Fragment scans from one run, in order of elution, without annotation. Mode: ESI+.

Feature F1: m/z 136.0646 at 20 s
91.0562	226
92.0262	148
92.0545	45
94.0429	80
95.0511	47
103.0560	132
107.0506	137
109.0504	68
119.0364	999
120.0380	51
121.0631	53
136.0617	385

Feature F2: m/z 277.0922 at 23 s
84.0458	35
85.0303	111
86.0991	43
87.0460	206
97.0299	84
109.0299	52
110.0733	21
112.0415	25
115.0404	999
116.0449	23
127.0382	55
130.0506	45
132.1049	28
138.0578	26
148.0610	28
161.0709	43
170.1162	32
212.1294	70
230.1385	136
258.1356	35
275.1126	34

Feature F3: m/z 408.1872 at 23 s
86.0601	35
86.0991	49
87.0460	227
115.0406	999
115.0768	220
116.0428	59
127.0390	54
129.0603	30
132.1033	367
133.0612	68
133.1078	35
136.0638	34
160.0769	84
196.9706	29
203.0534	55
203.1419	41
215.0155	156
229.0331	195
231.0856	47
260.0823	32
279.0961	28

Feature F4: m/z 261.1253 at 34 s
84.0464	54
117.0384	50
136.0774	58
146.0602	56
160.0735	61
170.0595	109
171.0663	81
183.0706	109
184.0756	334
185.0830	232
186.0918	999
187.0970	91
198.0921	198
214.0864	54
232.0977	200
244.0975	129

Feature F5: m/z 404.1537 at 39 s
86.0980	45
242.1008	112
287.1108	134
333.1163	49
404.1520	999

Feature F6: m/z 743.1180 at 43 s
105.0707	116
122.0992	107
540.0007	22
622.0296	999
623.0341	148
624.0394	33

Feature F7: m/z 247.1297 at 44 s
89.0422	57
107.0507	55
117.0342	149
133.0308	61
135.0446	559
145.0295	320
163.0400	999

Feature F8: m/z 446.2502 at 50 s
124.0881	133
125.0725	148
142.0990	393
143.1034	23
188.0718	30
248.1752	148
249.1775	33
266.1873	993
267.1911	173
284.1968	999
285.2001	178
446.2491	39

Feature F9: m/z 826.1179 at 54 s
146.0610	23
188.0712	283
189.0745	35
205.0978	128
622.0294	999
623.0327	169
624.0341	24

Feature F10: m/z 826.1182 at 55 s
146.0610	21
188.0719	255
189.0741	32
205.0983	126
622.0291	999
623.0310	175

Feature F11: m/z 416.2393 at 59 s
95.0621	145
112.0886	378
113.0913	32
218.1680	112
236.1769	559
237.1793	84
254.1861	999
255.1901	152
287.1015	45
416.2397	131

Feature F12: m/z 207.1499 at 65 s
72.0836	137
91.0561	999
92.0587	47
118.0649	59
120.0824	45
136.0749	34
146.0602	26
148.0759	29
190.1238	302
191.1302	45

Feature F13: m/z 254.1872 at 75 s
83.0630	54
95.0621	999
112.0873	404
136.0793	44
218.1698	39
236.1763	167

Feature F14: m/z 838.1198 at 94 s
144.0804	157
217.0972	120
622.0292	999
623.0330	191
624.0286	40

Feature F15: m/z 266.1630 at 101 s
84.0830	52
112.1135	178
123.0462	999
129.1403	94
137.0584	60
165.0567	90
222.1139	301
223.1155	44

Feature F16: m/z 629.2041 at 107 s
163.0402	40
185.0414	194
186.0462	32
287.1101	999
288.1141	169
289.1174	30
365.0860	434
366.0879	100

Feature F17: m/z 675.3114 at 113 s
130.0671	40
154.0688	40
158.0970	489
159.0988	32
168.0811	35
188.0705	84
189.0742	25
214.0869	340
215.0889	52
231.1132	999
232.1161	192
233.1188	25
349.0910	51

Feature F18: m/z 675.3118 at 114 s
158.0975	661
168.0820	46
188.0690	95
214.0851	387
215.0904	46
231.1128	999
232.1157	153
317.1167	76
349.0872	102
483.1526	58

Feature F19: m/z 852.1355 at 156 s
158.0974	354
159.1001	59
188.0721	150
214.0888	209
215.0912	44
231.0805	49
231.1140	999
232.1174	239
622.0272	911
623.0294	88

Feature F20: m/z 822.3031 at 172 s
125.0599	21
142.0855	58
145.0297	92
160.0981	86
177.0553	999
178.0587	135
195.0621	30
321.0912	62
339.1087	121
340.1119	33
462.1800	23
498.2002	99
499.2044	24
663.2236	21
822.3029	98

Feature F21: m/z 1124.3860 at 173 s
125.0597	330
126.0626	49
143.0691	54
185.0846	32
190.0705	65
203.0910	502
204.0963	44
205.0772	32
214.0674	27
280.1027	999
281.1046	68
282.1069	37
426.1620	313
427.1653	59
428.1610	35
482.1846	48
1124.3915	62

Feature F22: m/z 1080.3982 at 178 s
125.0613	228
143.0708	22
185.0824	30
203.0913	201
204.0965	29
236.1131	653
237.1161	60
382.1712	999
383.1728	175
384.1734	35
1080.3982	158

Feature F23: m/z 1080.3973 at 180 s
125.0610	291
143.0706	102
185.0797	63
203.0902	219
236.1136	726
237.1175	87
238.0903	33
382.1719	999
383.1701	162
1080.4038	122

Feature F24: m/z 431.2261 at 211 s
86.0981	30
110.0738	28
120.0819	76
129.1043	82
131.0910	28
136.0761	41
177.0522	37
217.1329	39
245.1321	36
429.2102	336
431.2256	999

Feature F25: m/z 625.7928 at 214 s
85.0304	48
97.0300	68
115.0411	40
127.0397	56
133.0507	43
145.0510	146
163.0607	38
245.9340	28
331.9544	33
393.9724	36
413.9754	25
430.3341	32
457.2105	39
475.9965	48
476.9955	26
477.9867	42
478.9930	34
526.7554	31
535.7606	505
536.2627	278
536.7636	134
537.2651	27
540.0071	132
541.0068	100
558.0153	42
559.0157	28
592.3834	417
593.3876	149
594.3898	35
616.7870	924
617.2889	626
617.7902	241
618.2879	59
622.0284	569
623.0326	999
624.0342	171

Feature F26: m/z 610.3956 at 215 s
129.1048	21
145.0515	23
430.3319	181
431.3348	58
592.3845	999
593.3887	291
594.3944	54
610.3938	32

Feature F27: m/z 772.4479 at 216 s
127.0400	18
161.1326	22
165.0930	18
255.2126	115
273.2177	44
303.0555	28
435.2729	141
436.2762	39
545.3531	29
546.3388	19
575.3572	21
592.3835	696
593.3896	316
594.3976	59
610.3948	80
611.3986	28
634.3993	23
754.4372	916
755.4418	479
756.4458	157
757.4496	20
772.4473	999

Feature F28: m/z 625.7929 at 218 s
331.9536	21
393.9698	39
413.9783	27
415.9710	26
455.9855	33
457.2072	32
475.9894	34
476.9915	22
477.9888	78
478.9948	35
535.7628	85
536.2599	49
540.0084	108
541.0109	94
558.0129	47
559.0189	50
592.3832	21
610.3890	20
616.7858	25
617.2886	25
622.0280	629
623.0322	999
624.0319	189

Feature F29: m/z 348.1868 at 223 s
98.9767	61
112.1105	51
120.0763	64
123.0449	999
124.0484	110
124.9941	36
129.1043	53
129.1404	46
130.0648	38
135.1200	35
137.0595	42
165.0553	106
189.0119	36
198.0230	42
222.1123	575
223.1178	57
293.1849	240
294.2476	46
303.0498	504
304.0519	59
330.2647	101
340.9988	84
342.0003	40

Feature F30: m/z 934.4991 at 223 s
129.0554	63
145.0501	68
219.0186	53
303.0497	633
304.0513	83
331.0974	34
334.0593	67
465.1072	51
476.0754	147
476.5723	36
489.0666	51
535.7653	97
536.2585	42
592.3792	113
616.7885	999
617.2891	790
617.7914	272
618.2902	109
625.2735	40
630.1349	70
630.6358	75
631.1108	45
633.1438	621
634.1425	249
635.1501	48
649.1109	210
650.1162	46
667.1041	35
916.4960	433
917.4954	159
918.4894	55
929.8448	34

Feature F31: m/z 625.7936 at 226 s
85.0300	33
86.0984	33
97.0293	24
127.0411	49
145.0505	65
146.0607	24
163.0594	27
225.1244	65
243.1352	74
255.1452	119
272.1730	79
331.9534	36
393.9684	43
413.9730	28
455.9877	27
457.2121	47
457.7095	36
475.9934	43
477.9919	70
478.9907	24
535.2562	26
535.7622	226
536.2593	132
536.7660	56
540.0076	117
541.0119	71
558.0190	52
559.0163	37
592.3870	174
593.3883	66
616.7896	308
617.2890	255
617.7924	96
622.0290	567
623.0330	999
624.0334	181

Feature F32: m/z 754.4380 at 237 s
120.0826	22
163.0411	38
414.3333	24
429.1859	19
526.7604	19
592.3870	90
593.3924	39
594.3908	18
719.3168	18
751.3323	20
752.4119	19
754.4367	999

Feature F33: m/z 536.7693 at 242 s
85.0301	29
97.0299	23
112.0772	71
127.0401	33
145.0511	60
163.0620	29
255.2101	23
414.3376	273
415.3392	89
457.2068	21
461.7461	24
526.7564	48
527.2563	26
527.7638	999
528.2651	655
528.7675	201
529.2684	48

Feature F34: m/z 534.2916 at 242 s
85.0309	31
97.0306	37
112.0772	63
115.0401	26
127.0402	32
145.0514	64
161.1344	22
414.3369	252
415.3405	91
457.2057	28
461.7417	24
526.7549	73
527.2589	29
527.7639	999
528.2653	388
528.7659	93
529.2706	29

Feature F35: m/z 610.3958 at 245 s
147.1185	22
156.1042	21
161.1331	48
255.2114	210
256.2143	51
273.2210	31
435.2742	130
436.2770	38
545.3486	41
574.3734	25
592.3851	999
593.3881	381
594.3903	72
610.3956	328

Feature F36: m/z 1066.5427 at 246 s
141.1046	40
145.0512	41
163.0601	72
201.0880	37
255.2113	111
273.2231	127
282.1455	34
295.1017	53
300.1642	57
412.3200	35
429.1957	71
430.2092	49
430.3296	95
448.3461	73
528.2679	38
592.3845	91
593.3931	77
610.3920	318
611.3991	97
726.3536	38
946.4761	35
1048.5334	734
1049.5366	348
1050.5442	126
1066.5428	999

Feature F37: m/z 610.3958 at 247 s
147.1176	28
156.1026	23
161.1343	45
255.2124	204
256.2151	56
273.2204	42
435.2729	120
436.2812	39
545.3467	46
574.3710	27
592.3847	999
593.3883	365
594.3905	87
610.3946	316

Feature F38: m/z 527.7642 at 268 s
81.0348	32
85.0307	26
97.0303	40
107.0851	28
109.1010	26
114.0923	32
115.0377	34
129.1019	26
140.1088	24
145.0502	39
147.1187	26
149.0963	26
157.1042	27
163.0634	26
165.0937	34
166.0853	26
253.1971	29
255.2118	37
396.3225	29
412.3272	28
414.3360	115
415.3341	66
456.6970	51
457.7065	25
462.2459	46
518.7582	48
519.2589	74
519.7609	24
527.7633	999

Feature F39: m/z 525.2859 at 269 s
127.0360	255
133.0530	392
135.0803	294
136.0777	274
145.0505	310
147.1158	307
161.1349	415
163.0773	278
255.2127	496
414.3370	999
415.3402	294
416.3524	725
417.3562	251
456.1948	271
456.6922	248
457.7034	271
519.7628	372
523.2994	287

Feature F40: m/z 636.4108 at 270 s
129.0996	84
136.0753	51
149.0960	98
150.0981	68
163.1126	68
166.1261	51
210.1242	46
255.2098	364
256.2158	92
435.2713	219
436.2795	84
547.3640	146
548.3669	72
558.3804	51
576.3893	999
577.3945	305
578.4030	47
618.4039	61
619.4017	68
636.4086	395

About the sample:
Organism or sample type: Solanum lycopersicum
Acquired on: maXis
Preparation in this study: Ethanol-water (19:1) extraction of frozen solid tomato; C18 reverse-phase UHPLC on Bruker maXis Impact, positive ESI, MS and MS/MS.
Organic: no
Setting: Grocery Store
Method: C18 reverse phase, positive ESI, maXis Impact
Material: tomato fruit
Treatment: canned
Strain: tomato
Extract: ethanol-water (19:1)
Study: Sytem wide MS class 2018 Food group 2 tomato
Keywords: tomato, food, GFOP
